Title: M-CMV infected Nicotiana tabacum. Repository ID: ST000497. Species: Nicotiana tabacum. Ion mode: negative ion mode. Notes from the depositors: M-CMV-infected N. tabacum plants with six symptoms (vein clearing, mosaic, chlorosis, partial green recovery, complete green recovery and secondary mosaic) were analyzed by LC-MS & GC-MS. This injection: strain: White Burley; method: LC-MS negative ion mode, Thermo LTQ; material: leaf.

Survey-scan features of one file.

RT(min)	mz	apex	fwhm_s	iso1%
5.29	478.9	8.7e2	5	-
5.29	434.5	8.3e2	4	-
5.30	243.2	5.6e3	5	-
5.30	233.3	5.2e3	2	13
5.30	244.2	1.7e3	2	-
5.30	780.5	1.2e3	6	-
5.30	258.3	1.0e3	3	-
5.30	443.5	8.8e2	4	-
5.31	358.3	5.4e3	3	-
5.31	365.4	4.9e3	3	34
5.31	710.6	4.5e3	3	48
5.31	400.0	4.4e3	4	-
5.31	349.3	3.9e3	2	30
5.31	619.9	3.3e3	4	-
5.31	822.4	2.9e3	6	-
5.31	351.5	2.6e3	2	-
5.31	675.2	2.5e3	5	-
5.31	929.0	2.4e3	3	-
5.31	806.5	2.2e3	11	-
5.31	628.7	2.1e3	2	56
5.31	908.3	1.8e3	3	-
5.31	654.9	1.4e3	12	-
5.31	781.5	1.2e3	6	-
5.31	449.4	1.0e3	7	-
5.31	609.2	8.9e2	3	-
5.31	943.2	8.8e2	5	-
5.31	631.0	8.6e2	4	-
5.31	671.5	3.1e3	2	-
5.31	653.1	2.7e3	4	-
5.31	680.8	2.6e3	5	-
5.31	597.5	2.6e3	4	-
5.31	805.5	2.5e3	9	-
5.31	396.4	2.1e3	2	-
5.31	364.8	1.7e3	3	-
5.31	598.2	1.4e3	5	61
5.31	910.2	9.7e2	5	-
5.31	794.4	8.4e2	8	-
5.31	612.7	8.1e2	4	-
5.32	225.3	4.9e3	3	-
5.33	376.6	1.5e3	3	-
5.33	275.2	1.2e3	5	-
5.33	261.2	1.1e3	18	-
5.33	453.4	8.8e2	2	-
5.34	821.4	5.1e3	19	-
5.34	844.7	3.7e3	5	-
5.34	545.2	3.2e3	5	-
5.34	888.2	3.0e3	9	-
5.34	394.1	1.8e3	10	-
5.34	610.9	1.8e3	2	-
5.34	944.6	1.8e3	2	-
5.34	655.6	1.2e3	6	-
5.34	837.3	1.1e3	6	-
5.35	305.3	5.3e3	2	-
5.35	693.5	2.4e3	14	-
5.35	407.3	2.3e3	5	-
5.35	794.9	1.3e3	4	-
5.35	368.4	1.2e3	7	-
5.35	594.1	5.7e3	2	34
5.35	354.5	3.9e3	4	-
5.35	485.4	2.0e3	4	-
5.35	388.8	2.0e3	3	-
5.36	577.5	5.3e3	2	37
5.36	676.3	4.9e3	2	-
5.36	399.2	4.6e3	7	-
5.36	207.3	1.9e3	6	-
5.36	385.6	1.8e3	3	-
5.36	476.7	1.3e3	3	-
5.36	509.4	1.2e3	2	-
5.36	608.6	9.5e2	4	-
5.36	810.7	9.2e2	4	-
5.37	506.6	4.6e3	2	-
5.37	641.6	3.7e3	9	-
5.37	915.5	3.0e3	12	-
5.37	958.2	2.6e3	3	-
5.37	774.7	2.2e3	4	-
5.37	794.1	1.8e3	5	-
5.37	686.7	1.7e3	6	-
5.37	954.0	1.6e3	5	-
5.37	363.0	1.0e3	3	-
5.37	424.7	9.8e2	6	-
5.37	549.4	9.3e2	4	-
5.37	880.6	9.1e2	5	-
5.38	355.6	5.7e3	6	-
5.38	263.3	4.8e3	3	-
5.38	756.9	2.8e3	5	75
5.38	384.6	2.5e3	5	-
5.38	869.2	2.0e3	6	-
5.38	278.6	1.8e3	3	-
5.38	640.2	1.7e3	6	-
5.38	491.4	1.7e3	7	-
5.38	679.6	1.2e3	3	-
5.38	417.6	3.6e3	5	-
5.38	828.5	8.7e2	3	-
5.38	735.5	7.3e2	2	-
5.39	354.6	5.0e3	6	-
5.39	421.4	4.6e3	2	-
5.39	411.3	4.3e3	4	-
5.39	481.5	4.1e3	2	52
5.39	772.6	1.7e3	4	-
5.39	437.3	1.6e3	7	-
